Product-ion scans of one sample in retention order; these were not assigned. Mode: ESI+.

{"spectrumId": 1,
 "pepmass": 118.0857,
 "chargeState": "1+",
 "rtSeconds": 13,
 "data": [[58.0637,1000]]}

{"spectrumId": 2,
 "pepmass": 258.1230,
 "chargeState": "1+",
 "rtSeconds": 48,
 "data": [[53.0275,551],[65.0241,627],[67.0384,241],[77.0233,786],[80.0313,333],[89.0201,421],[91.0352,590],[94.0470,1000],[95.0496,281],[103.0349,244],[104.0268,227],[115.0219,243],[117.0323,389],[121.0469,290],[129.0287,313],[130.0340,336],[134.0299,314],[155.0317,319]]}

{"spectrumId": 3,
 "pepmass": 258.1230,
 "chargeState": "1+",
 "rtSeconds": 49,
 "data": [[53.0277,438],[54.0247,396],[55.0421,220],[65.0265,394],[77.0220,670],[80.0325,1000],[91.0366,428],[94.0461,767],[101.0173,196],[104.0290,420],[108.0243,201],[115.0310,485],[122.0350,391],[130.0410,247],[146.0308,304],[170.0432,225],[182.0386,198],[197.0532,303]]}

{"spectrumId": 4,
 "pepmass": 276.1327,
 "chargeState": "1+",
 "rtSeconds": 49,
 "data": [[53.0274,1000],[65.0255,764],[66.0203,314],[67.0031,245],[67.0241,261],[77.0235,768],[80.0333,513],[93.0408,257],[94.0471,957],[122.0364,281],[123.0414,268],[128.0215,331],[134.0322,308],[145.0466,367],[160.0414,243],[162.0197,257],[183.0480,225],[198.0672,241]]}

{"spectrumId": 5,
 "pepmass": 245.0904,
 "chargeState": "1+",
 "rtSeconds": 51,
 "data": [[51.0099,190],[52.0087,62],[55.9215,85],[56.9293,81],[65.0243,813],[67.0410,75],[77.0220,468],[80.0313,162],[90.0112,59],[91.0349,1000],[93.0333,71],[94.0462,103],[95.0650,64],[102.0209,65],[103.0327,164],[117.0313,106],[125.0103,78],[133.0439,63]]}

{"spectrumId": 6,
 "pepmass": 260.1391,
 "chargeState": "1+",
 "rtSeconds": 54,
 "data": [[55.0052,330],[65.0237,643],[77.0250,643],[79.0362,499],[82.0491,281],[90.0297,471],[91.0359,439],[94.0470,344],[103.0321,440],[115.0311,611],[117.0308,280],[118.0411,316],[130.0417,1000],[140.0193,275],[155.0267,496],[157.0425,304],[183.0407,780],[196.0429,443]]}

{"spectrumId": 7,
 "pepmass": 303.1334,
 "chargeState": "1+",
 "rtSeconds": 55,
 "data": [[81.0285,89],[115.0321,1000],[116.0348,207],[128.0229,52],[129.0383,48],[140.0220,354],[141.0277,112],[142.0340,101],[154.0368,100],[166.0279,67],[167.0307,116],[168.0397,108],[193.0357,60],[195.0551,248],[196.0571,60],[205.0350,171],[206.0409,148],[207.0448,76]]}

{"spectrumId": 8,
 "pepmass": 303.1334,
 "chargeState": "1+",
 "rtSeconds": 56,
 "data": [[55.0436,69],[61.0142,72],[77.0227,70],[103.0302,62],[115.0314,1000],[116.0320,60],[140.0196,394],[141.0003,51],[141.0226,144],[142.0376,82],[154.0363,71],[167.0297,134],[168.0335,132],[193.0350,125],[194.0404,66],[195.0516,123],[196.0491,100],[205.0336,144]]}

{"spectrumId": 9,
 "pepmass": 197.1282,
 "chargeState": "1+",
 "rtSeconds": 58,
 "data": [[54.0267,94],[55.0467,89],[56.9591,63],[57.0374,68],[57.0491,59],[63.0135,92],[65.0304,41],[68.0399,113],[69.0273,45],[70.0572,1000],[71.0591,114],[89.0280,65],[91.0403,49],[94.0577,65],[97.0288,44],[108.0682,59],[110.0453,50],[116.0386,46]]}

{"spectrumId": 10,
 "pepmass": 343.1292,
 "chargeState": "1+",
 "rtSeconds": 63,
 "data": [[55.0480,138],[67.0339,507],[77.0289,380],[115.0414,1000],[132.0211,166],[132.0608,187],[136.0042,520],[140.0315,645],[155.0506,189],[160.0541,223],[167.0398,194],[168.0592,307],[169.0545,328],[178.0429,374],[182.0739,198],[184.0506,214],[193.0504,315],[194.0318,260]]}

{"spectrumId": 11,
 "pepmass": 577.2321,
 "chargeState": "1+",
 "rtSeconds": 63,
 "data": [[68.0386,86],[81.0065,42],[84.9486,50],[86.0476,57],[96.0428,529],[122.0426,223],[137.0500,73],[139.0681,1000],[140.0684,80],[169.0210,37],[171.0408,40],[196.0684,446],[197.9667,54],[213.0269,38],[221.0998,49],[237.0919,72],[267.0962,122],[318.0678,101]]}

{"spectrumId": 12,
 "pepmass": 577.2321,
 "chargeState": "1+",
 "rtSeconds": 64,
 "data": [[96.0426,367],[97.0657,34],[103.0182,51],[115.0716,33],[122.0400,159],[123.0740,38],[125.0439,45],[137.0023,39],[137.0508,90],[139.0677,1000],[140.0725,61],[171.0341,148],[196.0708,144],[197.0821,49],[221.0953,92],[229.9846,96],[267.1090,77],[334.0471,52]]}

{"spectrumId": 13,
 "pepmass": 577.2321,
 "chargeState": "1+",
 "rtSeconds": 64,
 "data": [[83.0409,47],[96.0423,367],[97.0497,50],[98.0464,49],[122.0426,73],[125.0268,77],[139.0673,1000],[140.0685,99],[157.0251,64],[166.0629,51],[167.0361,51],[171.0316,37],[196.0737,157],[221.1054,66],[237.0853,74],[267.0962,39],[271.9857,40],[317.0676,40]]}

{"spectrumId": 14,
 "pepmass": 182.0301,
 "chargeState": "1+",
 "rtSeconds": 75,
 "data": [[50.0014,384],[51.0089,440],[53.0226,101],[55.0389,94],[56.9634,278],[57.9720,475],[58.9789,1000],[59.9795,144],[64.9987,121],[65.0196,156],[73.9952,232],[78.0126,220],[89.0139,138],[91.9995,124],[94.9651,99],[96.9608,180],[113.0104,99],[140.0087,120]]}

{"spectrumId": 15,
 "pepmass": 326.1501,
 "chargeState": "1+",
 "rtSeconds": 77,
 "data": [[77.0195,147],[91.0298,295],[105.0305,167],[117.0219,232],[118.0289,199],[132.0319,323],[145.0346,631],[146.0421,542],[147.0522,213],[157.0296,312],[158.0409,500],[159.0475,393],[160.0574,243],[171.0427,178],[172.0397,750],[173.0366,282],[173.0592,1000],[174.0582,189]]}

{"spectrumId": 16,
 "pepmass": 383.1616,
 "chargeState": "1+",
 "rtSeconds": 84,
 "data": [[55.0470,1000],[84.0675,121],[92.0402,129],[96.0061,155],[106.9774,249],[116.0414,170],[117.0600,56],[129.0517,370],[141.0482,507],[165.0436,73],[183.0522,151],[192.0683,445],[194.0688,175],[211.0653,108]]}

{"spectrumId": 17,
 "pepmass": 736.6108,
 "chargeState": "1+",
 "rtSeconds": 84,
 "data": [[55.0483,34],[57.0266,93],[57.0626,69],[58.0577,469],[59.0654,183],[60.0732,127],[67.0454,42],[69.0619,56],[71.0770,72],[75.0355,32],[81.0595,70],[83.0743,45],[87.0334,47],[95.0725,68],[144.0838,176],[162.0937,43],[236.1202,1000],[237.1230,165]]}

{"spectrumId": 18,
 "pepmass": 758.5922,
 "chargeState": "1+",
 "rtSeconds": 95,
 "data": [[55.0116,43],[57.0270,159],[58.0586,385],[59.0667,199],[60.0737,138],[67.0467,99],[69.0616,56],[70.0565,38],[75.0352,47],[81.0603,105],[85.0189,45],[87.0345,36],[95.0747,95],[107.0732,37],[144.0850,125],[162.0935,49],[236.1240,1000],[237.1261,85]]}

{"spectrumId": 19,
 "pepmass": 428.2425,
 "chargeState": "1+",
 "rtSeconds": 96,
 "data": [[91.0421,164],[167.0508,139],[182.0741,310],[196.0867,163],[197.0964,184],[210.0653,1000],[223.0681,182],[224.0799,719],[225.0863,991],[226.0689,157],[226.0920,520],[227.1035,163],[236.0780,186],[238.0915,559],[240.1072,831],[241.1144,268],[251.0633,148],[280.0950,161]]}

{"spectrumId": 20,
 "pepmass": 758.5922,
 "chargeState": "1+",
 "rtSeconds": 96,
 "data": [[55.0469,39],[57.0265,152],[58.0581,371],[59.0663,161],[60.0734,142],[67.0460,96],[69.0609,40],[70.0573,41],[75.0351,48],[81.0598,97],[85.0185,37],[95.0742,70],[100.1007,51],[113.0458,48],[144.0839,150],[162.0921,52],[236.1222,1000],[237.1210,103]]}

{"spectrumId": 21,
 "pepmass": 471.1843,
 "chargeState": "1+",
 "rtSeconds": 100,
 "data": [[59.0712,692],[124.0516,416],[130.0646,914],[130.0848,54],[147.0518,577],[182.0854,1000],[220.0979,206],[236.0674,764],[241.1058,703],[258.1370,383],[270.1010,937],[300.1224,444],[325.1413,860]]}

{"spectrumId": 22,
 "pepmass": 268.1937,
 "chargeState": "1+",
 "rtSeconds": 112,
 "data": [[51.0219,301],[65.0384,521],[66.0447,433],[77.0373,433],[80.0499,597],[91.0539,811],[115.0555,252],[118.0640,653],[128.0600,448],[129.0669,180],[130.0638,249],[140.0474,326],[141.0703,213],[166.0616,194],[167.0710,1000],[168.0810,822],[169.0900,308],[182.0923,293]]}

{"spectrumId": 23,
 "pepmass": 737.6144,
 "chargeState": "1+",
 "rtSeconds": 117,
 "data": [[57.0263,79],[57.0642,195],[58.0592,500],[59.0656,320],[60.0750,261],[67.0458,56],[69.0625,56],[71.0765,83],[75.0357,49],[81.0622,52],[85.0188,45],[87.0338,75],[95.0744,142],[144.0877,128],[162.0968,46],[236.1255,1000],[237.1284,461],[238.1328,44]]}

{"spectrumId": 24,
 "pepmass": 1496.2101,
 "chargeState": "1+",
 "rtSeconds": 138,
 "data": [[236.1485,69],[474.3753,135],[480.3649,37],[498.3772,234],[499.3810,61],[500.3866,32],[736.6092,1000],[737.6107,492],[738.6152,105],[759.5871,40],[760.6078,843],[761.6130,353],[762.6147,200],[763.6195,87]]}

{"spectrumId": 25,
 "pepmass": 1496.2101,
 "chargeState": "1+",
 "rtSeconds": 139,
 "data": [[236.1485,44],[474.3771,122],[475.3781,39],[480.3662,44],[498.3801,188],[499.3748,58],[672.5197,31],[736.6092,1000],[737.6115,429],[738.6141,117],[759.5898,33],[760.6093,876],[761.6120,514],[762.6171,175],[763.6181,64]]}

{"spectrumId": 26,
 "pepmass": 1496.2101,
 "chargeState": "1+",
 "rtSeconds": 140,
 "data": [[236.1489,79],[474.3740,160],[480.3628,73],[498.3771,234],[499.3774,83],[736.6124,1000],[737.6122,548],[738.6113,82],[760.6071,960],[761.6113,542],[762.6182,238],[763.6201,52]]}

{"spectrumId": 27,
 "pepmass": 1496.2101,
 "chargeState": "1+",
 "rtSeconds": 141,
 "data": [[236.1515,94],[474.3793,133],[475.3821,41],[480.3665,65],[498.3785,274],[499.3832,52],[736.6099,1000],[737.6156,456],[738.6118,120],[759.5920,34],[760.6110,859],[761.6102,525],[762.6173,216],[763.6191,47]]}

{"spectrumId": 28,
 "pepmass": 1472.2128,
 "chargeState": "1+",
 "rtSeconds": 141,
 "data": [[236.1497,51],[474.3763,150],[475.3807,42],[498.3766,57],[736.6102,1000],[737.6145,574],[738.6130,134]]}

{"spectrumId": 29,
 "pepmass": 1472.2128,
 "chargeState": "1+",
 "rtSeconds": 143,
 "data": [[236.1504,33],[474.3771,136],[480.3622,37],[498.3764,55],[736.6107,1000],[737.6125,577],[738.6151,137],[739.6182,31]]}

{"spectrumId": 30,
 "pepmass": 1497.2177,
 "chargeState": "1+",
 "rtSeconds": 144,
 "data": [[144.0988,47],[236.1489,180],[456.3621,31],[474.3741,168],[475.3803,58],[480.3661,47],[481.3703,38],[498.3751,294],[499.3844,108],[500.3849,52],[736.6096,819],[737.6127,827],[738.6139,292],[739.6182,49],[760.6058,627],[761.6095,1000],[762.6187,469],[763.6148,135]]}

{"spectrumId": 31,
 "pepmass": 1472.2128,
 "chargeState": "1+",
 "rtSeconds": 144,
 "data": [[236.1495,32],[474.3762,134],[475.3830,39],[498.3793,43],[736.6082,1000],[737.6111,521],[738.6113,104]]}

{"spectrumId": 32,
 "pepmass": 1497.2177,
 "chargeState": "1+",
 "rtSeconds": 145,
 "data": [[144.1003,39],[236.1500,148],[474.3759,175],[475.3848,62],[480.3748,56],[481.3887,33],[498.3786,268],[499.3760,138],[736.6094,989],[737.6121,1000],[738.6118,281],[739.6133,39],[760.6105,557],[761.6112,949],[762.6201,453],[763.6179,119],[764.6218,63]]}

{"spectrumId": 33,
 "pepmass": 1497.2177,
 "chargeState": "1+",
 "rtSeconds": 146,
 "data": [[236.1475,115],[237.1506,73],[456.3687,37],[474.3759,109],[475.3791,52],[480.3625,37],[498.3770,254],[499.3805,198],[500.3811,59],[500.3968,42],[736.6089,893],[737.6109,1000],[738.6166,286],[739.6111,44],[760.6097,515],[761.6120,859],[762.6118,525],[763.6331,108]]}

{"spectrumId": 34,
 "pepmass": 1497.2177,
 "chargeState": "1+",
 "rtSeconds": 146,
 "data": [[58.0628,42],[236.1502,158],[237.1528,47],[456.3651,38],[474.3793,157],[475.3793,105],[480.3639,60],[481.3700,44],[498.3807,315],[499.3824,156],[736.6082,968],[737.6122,1000],[738.6111,241],[739.6265,36],[760.6084,699],[761.6137,872],[762.6208,467],[763.6201,114]]}

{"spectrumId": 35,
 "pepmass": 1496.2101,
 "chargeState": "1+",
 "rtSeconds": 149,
 "data": [[236.1506,100],[474.3757,115],[475.3793,34],[480.3675,52],[498.3785,253],[499.3787,58],[736.6108,1000],[737.6118,542],[738.6124,115],[760.6100,989],[761.6102,531],[762.6163,237],[763.6207,56]]}

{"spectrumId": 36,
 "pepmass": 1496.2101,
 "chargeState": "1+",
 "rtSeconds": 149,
 "data": [[236.1492,58],[474.3791,139],[475.3765,44],[480.3619,55],[498.3771,252],[499.3784,47],[736.6074,1000],[737.6094,464],[738.6107,84],[760.6111,904],[761.6126,433],[762.6202,173],[763.6207,36]]}

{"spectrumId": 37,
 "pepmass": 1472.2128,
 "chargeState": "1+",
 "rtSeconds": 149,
 "data": [[236.1461,59],[474.3772,153],[498.3756,53],[736.6099,1000],[737.6125,495],[738.6158,110]]}

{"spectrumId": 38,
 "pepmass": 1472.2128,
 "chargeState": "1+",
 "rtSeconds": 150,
 "data": [[236.1477,47],[474.3770,141],[475.3813,36],[498.3758,42],[736.6092,1000],[737.6140,567],[738.6124,105]]}

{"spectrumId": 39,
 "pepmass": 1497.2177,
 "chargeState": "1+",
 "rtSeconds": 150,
 "data": [[58.0636,37],[236.1486,131],[237.1605,54],[456.3691,59],[474.3745,155],[475.3774,97],[480.3673,52],[498.3775,303],[499.3786,189],[500.3900,46],[736.6094,994],[737.6134,1000],[738.6154,294],[739.6141,104],[760.6111,564],[761.6135,995],[762.6199,586],[763.6267,161]]}

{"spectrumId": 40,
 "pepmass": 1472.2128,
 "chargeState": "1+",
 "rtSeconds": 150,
 "data": [[236.1492,53],[474.3779,173],[475.3838,34],[498.3772,63],[736.6118,1000],[737.6149,532],[738.6131,151]]}

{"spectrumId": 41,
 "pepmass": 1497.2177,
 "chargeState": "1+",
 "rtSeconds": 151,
 "data": [[144.1010,57],[236.1484,122],[474.3771,150],[475.3777,104],[480.3689,95],[481.3692,49],[498.3787,280],[499.3801,128],[500.3815,73],[736.6118,854],[737.6118,1000],[738.6149,227],[739.6151,70],[760.6065,647],[761.6142,921],[762.6196,491],[763.6219,99],[764.6268,51]]}

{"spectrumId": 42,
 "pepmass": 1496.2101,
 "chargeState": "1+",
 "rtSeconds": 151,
 "data": [[236.1483,77],[474.3756,116],[475.3758,45],[480.3639,53],[498.3780,288],[499.3808,52],[735.5858,33],[736.6086,1000],[737.6110,525],[738.6163,98],[760.6084,945],[761.6128,510],[762.6179,278],[763.6165,45]]}

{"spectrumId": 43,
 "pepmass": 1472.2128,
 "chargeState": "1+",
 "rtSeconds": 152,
 "data": [[236.1510,53],[474.3777,141],[475.3813,37],[498.3741,55],[736.6092,1000],[737.6134,589],[738.6190,137]]}

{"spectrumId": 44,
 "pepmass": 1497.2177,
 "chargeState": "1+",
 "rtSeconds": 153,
 "data": [[144.0976,36],[236.1463,189],[457.3618,36],[474.3761,159],[475.3816,96],[476.3841,30],[480.3621,81],[481.3652,42],[498.3761,370],[499.3767,157],[500.3843,43],[736.6076,1000],[737.6128,980],[738.6169,289],[760.6074,718],[761.6127,935],[762.6180,489],[763.6259,121]]}

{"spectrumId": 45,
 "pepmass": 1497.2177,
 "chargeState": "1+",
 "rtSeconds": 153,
 "data": [[144.1052,54],[236.1489,148],[456.3620,39],[457.3675,35],[474.3784,101],[475.3771,69],[480.3674,50],[498.3766,241],[499.3779,202],[500.3820,47],[736.6072,804],[737.6123,925],[738.6076,242],[739.6141,44],[760.6081,737],[761.6083,1000],[762.6169,431],[763.6273,115]]}

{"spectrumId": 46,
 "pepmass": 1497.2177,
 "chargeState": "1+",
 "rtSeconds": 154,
 "data": [[236.1482,108],[237.1571,46],[474.3757,135],[475.3784,70],[480.3656,79],[481.3651,42],[498.3807,316],[499.3794,161],[500.3892,68],[736.6082,1000],[737.6142,991],[738.6115,244],[739.6124,62],[760.6086,825],[761.6113,931],[762.6199,406],[763.6220,205],[764.6269,40]]}

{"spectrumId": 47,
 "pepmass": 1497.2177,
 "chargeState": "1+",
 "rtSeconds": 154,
 "data": [[162.1088,40],[236.1474,137],[237.1479,44],[474.3761,165],[475.3782,80],[480.3652,53],[481.3735,37],[498.3756,297],[499.3830,99],[735.5975,33],[736.6086,1000],[737.6130,931],[738.6144,301],[739.6093,58],[760.6104,705],[761.6134,747],[762.6165,425],[763.6168,124]]}

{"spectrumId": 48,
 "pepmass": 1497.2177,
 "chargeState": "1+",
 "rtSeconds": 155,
 "data": [[144.1008,61],[236.1478,133],[237.1560,43],[474.3762,187],[475.3853,57],[480.3661,50],[481.3663,46],[498.3818,270],[499.3790,235],[500.3969,61],[734.5832,38],[736.6099,916],[737.6127,996],[738.6139,244],[760.6082,718],[761.6132,1000],[762.6205,461],[763.6253,158]]}

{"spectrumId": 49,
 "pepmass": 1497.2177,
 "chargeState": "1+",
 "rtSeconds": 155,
 "data": [[236.1475,176],[474.3759,191],[475.3775,83],[480.3613,34],[481.3621,32],[498.3742,264],[499.3779,164],[736.6066,1000],[737.6111,893],[738.6166,237],[760.6067,643],[761.6108,828],[762.6172,439],[763.6213,100]]}

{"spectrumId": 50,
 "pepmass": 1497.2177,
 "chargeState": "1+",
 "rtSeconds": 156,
 "data": [[236.1480,210],[456.3635,50],[474.3741,236],[475.3774,108],[480.3651,68],[498.3771,288],[499.3798,162],[500.3896,60],[736.6089,952],[737.6126,1000],[738.6165,316],[739.6136,47],[739.6504,38],[760.6093,683],[761.6131,966],[762.6196,540],[763.6222,127],[764.6208,31]]}

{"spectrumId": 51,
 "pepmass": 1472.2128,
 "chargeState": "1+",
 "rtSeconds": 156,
 "data": [[236.1474,51],[456.3636,41],[474.3763,159],[475.3789,41],[498.3758,57],[736.6089,1000],[737.6138,530],[738.6146,153]]}

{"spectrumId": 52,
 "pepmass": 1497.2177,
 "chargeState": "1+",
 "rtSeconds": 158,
 "data": [[58.0653,32],[236.1513,191],[474.3749,187],[475.3829,63],[480.3657,68],[481.3640,65],[498.3761,273],[499.3815,193],[736.6078,974],[737.6138,962],[738.6141,347],[739.6185,41],[739.6511,34],[760.6120,652],[761.6113,1000],[762.6206,410],[763.6219,159]]}

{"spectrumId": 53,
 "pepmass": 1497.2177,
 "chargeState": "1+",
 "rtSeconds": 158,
 "data": [[144.1011,52],[236.1475,108],[237.1526,51],[474.3757,115],[475.3779,102],[480.3657,59],[481.3656,61],[498.3739,316],[499.3781,186],[500.3910,35],[736.6064,860],[737.6131,1000],[738.6138,234],[739.6182,45],[760.6087,650],[761.6111,774],[762.6172,470],[763.6196,119]]}

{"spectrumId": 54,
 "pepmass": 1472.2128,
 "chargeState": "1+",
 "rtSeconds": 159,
 "data": [[236.1496,53],[474.3771,166],[475.3813,39],[498.3758,47],[736.6089,1000],[737.6135,571],[738.6168,142]]}

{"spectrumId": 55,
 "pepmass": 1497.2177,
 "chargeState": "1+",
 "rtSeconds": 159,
 "data": [[236.1497,142],[474.3766,184],[475.3734,48],[480.3652,67],[498.3802,217],[499.3806,160],[500.3864,65],[734.5910,33],[736.6091,784],[737.6126,898],[738.6140,239],[739.6130,34],[760.6087,648],[761.6100,1000],[762.6180,428],[763.6212,157]]}

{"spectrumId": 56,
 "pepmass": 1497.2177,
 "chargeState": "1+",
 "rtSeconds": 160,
 "data": [[236.1505,131],[237.1496,32],[474.3768,150],[475.3799,59],[480.3678,63],[481.3676,42],[498.3796,251],[499.3805,136],[500.3876,55],[736.6110,799],[737.6124,1000],[738.6120,245],[739.6193,49],[760.6075,647],[761.6148,920],[762.6170,444],[763.6281,101]]}

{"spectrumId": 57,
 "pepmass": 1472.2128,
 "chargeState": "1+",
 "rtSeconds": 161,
 "data": [[236.1472,60],[474.3781,140],[475.3774,36],[498.3770,64],[736.6098,1000],[737.6133,505],[738.6168,118]]}

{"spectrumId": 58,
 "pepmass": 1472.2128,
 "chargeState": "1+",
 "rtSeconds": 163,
 "data": [[236.1483,45],[474.3783,173],[475.3774,56],[498.3736,48],[736.6110,1000],[737.6144,595],[738.6169,148]]}

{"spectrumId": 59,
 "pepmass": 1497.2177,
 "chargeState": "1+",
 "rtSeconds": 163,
 "data": [[144.1017,41],[236.1499,157],[237.1520,43],[474.3766,144],[475.3912,38],[480.3639,51],[498.3803,328],[499.3833,112],[736.6071,917],[737.6109,1000],[738.6138,281],[739.6138,48],[760.6095,641],[761.6129,958],[762.6219,383],[763.6189,125],[764.6165,49]]}

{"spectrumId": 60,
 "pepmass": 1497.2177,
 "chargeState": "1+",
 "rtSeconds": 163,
 "data": [[144.1002,46],[236.1499,128],[474.3755,173],[475.3755,77],[480.3631,101],[481.3683,48],[498.3806,275],[499.3815,140],[500.3871,32],[736.6124,879],[737.6130,960],[738.6165,234],[739.6145,47],[760.6089,688],[761.6130,1000],[762.6225,451],[763.6207,121]]}

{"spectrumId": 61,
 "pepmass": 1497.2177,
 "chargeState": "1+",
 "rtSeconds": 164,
 "data": [[236.1474,161],[474.3776,122],[475.3795,71],[480.3623,66],[481.3655,33],[498.3777,345],[499.3793,153],[500.3886,69],[736.6091,912],[737.6140,967],[738.6151,230],[739.6129,48],[760.6089,737],[761.6123,1000],[762.6180,449],[763.6183,122],[764.6226,33]]}

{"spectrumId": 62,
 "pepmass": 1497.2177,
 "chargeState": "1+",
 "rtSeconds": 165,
 "data": [[60.0791,39],[144.0996,43],[236.1480,138],[393.2919,39],[474.3767,162],[475.3844,56],[480.3687,58],[498.3805,313],[499.3797,187],[500.3821,42],[736.6089,736],[737.6157,1000],[738.6162,305],[739.6204,51],[760.6080,752],[761.6122,918],[762.6187,437],[763.6186,172]]}

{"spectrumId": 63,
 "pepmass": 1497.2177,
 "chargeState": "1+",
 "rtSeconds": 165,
 "data": [[236.1465,175],[237.1501,37],[474.3781,187],[475.3799,68],[480.3640,43],[481.3687,51],[498.3777,254],[499.3838,136],[500.3871,35],[735.5895,31],[736.6077,898],[737.6135,950],[738.6188,315],[739.6208,47],[760.6104,622],[761.6161,1000],[762.6207,354],[763.6236,112]]}

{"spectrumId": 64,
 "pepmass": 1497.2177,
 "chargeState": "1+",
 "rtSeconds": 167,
 "data": [[236.1463,145],[474.3752,133],[475.3788,88],[476.3714,41],[481.3708,39],[498.3752,310],[499.3810,107],[500.3865,35],[734.5902,38],[735.5977,36],[736.6111,870],[737.6113,862],[738.6147,262],[739.6073,55],[760.6086,734],[761.6092,1000],[762.6149,411],[763.6220,157]]}

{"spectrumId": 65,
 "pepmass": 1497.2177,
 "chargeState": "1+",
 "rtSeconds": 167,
 "data": [[236.1490,124],[474.3759,147],[475.3812,75],[480.3675,82],[498.3788,205],[499.3879,86],[500.3828,38],[736.6118,795],[737.6135,1000],[738.6166,279],[739.6234,107],[760.6120,663],[761.6122,875],[762.6171,473],[763.6240,92],[764.6263,36]]}

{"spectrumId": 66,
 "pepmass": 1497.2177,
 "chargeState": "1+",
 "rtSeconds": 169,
 "data": [[144.1024,44],[236.1462,161],[456.3650,44],[474.3818,166],[475.3776,69],[480.3669,48],[481.3757,38],[498.3784,284],[499.3831,147],[735.5920,46],[736.6068,969],[737.6103,1000],[738.6129,397],[739.6177,44],[760.6083,652],[761.6129,989],[762.6157,506],[763.6246,114]]}

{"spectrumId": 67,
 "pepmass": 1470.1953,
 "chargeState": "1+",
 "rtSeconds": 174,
 "data": [[236.1474,40],[474.3790,117],[498.3734,45],[734.5944,197],[735.5949,105],[736.6098,1000],[737.6129,312],[738.6160,61]]}

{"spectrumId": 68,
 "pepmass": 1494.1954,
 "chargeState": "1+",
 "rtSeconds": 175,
 "data": [[236.1476,43],[474.3754,72],[498.3780,185],[499.3816,38],[734.5907,229],[735.5966,102],[736.6099,734],[737.6124,220],[738.6105,30],[758.5909,41],[760.6105,1000],[761.6132,395],[762.6142,68]]}

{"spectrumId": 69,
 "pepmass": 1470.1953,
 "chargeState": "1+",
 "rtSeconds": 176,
 "data": [[236.1487,35],[474.3779,106],[498.3787,50],[734.5916,250],[735.5934,124],[736.6091,1000],[737.6118,345],[738.6149,67]]}

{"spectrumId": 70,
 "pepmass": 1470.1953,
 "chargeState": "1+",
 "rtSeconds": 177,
 "data": [[474.3768,111],[498.3799,41],[734.5921,223],[735.5945,101],[736.6087,1000],[737.6126,330],[738.6144,79]]}

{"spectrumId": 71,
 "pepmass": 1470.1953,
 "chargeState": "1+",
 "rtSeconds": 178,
 "data": [[236.1474,47],[474.3781,118],[498.3753,52],[734.5912,230],[735.5945,120],[736.6096,1000],[737.6130,353],[738.6200,78]]}

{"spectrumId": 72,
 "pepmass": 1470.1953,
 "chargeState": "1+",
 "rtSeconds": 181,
 "data": [[236.1489,43],[474.3777,110],[475.3798,36],[498.3768,32],[734.5915,236],[735.5931,115],[736.6088,1000],[737.6115,354],[738.6177,84]]}

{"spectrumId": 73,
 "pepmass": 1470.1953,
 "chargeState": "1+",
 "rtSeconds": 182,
 "data": [[236.1482,48],[474.3767,112],[475.3781,35],[498.3757,48],[734.5939,245],[735.5952,112],[736.6095,1000],[737.6105,358],[738.6174,105]]}

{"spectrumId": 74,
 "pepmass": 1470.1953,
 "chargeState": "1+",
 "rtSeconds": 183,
 "data": [[236.1497,34],[472.3617,32],[474.3771,98],[498.3764,51],[734.5912,248],[735.5945,112],[736.6092,1000],[737.6116,350],[738.6173,78]]}

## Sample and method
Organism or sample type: Antarctic bacteria
Acquired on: Agilent QTOF
Medium: IMA
Treatment: lipopolysaccharide (LPS)
Title: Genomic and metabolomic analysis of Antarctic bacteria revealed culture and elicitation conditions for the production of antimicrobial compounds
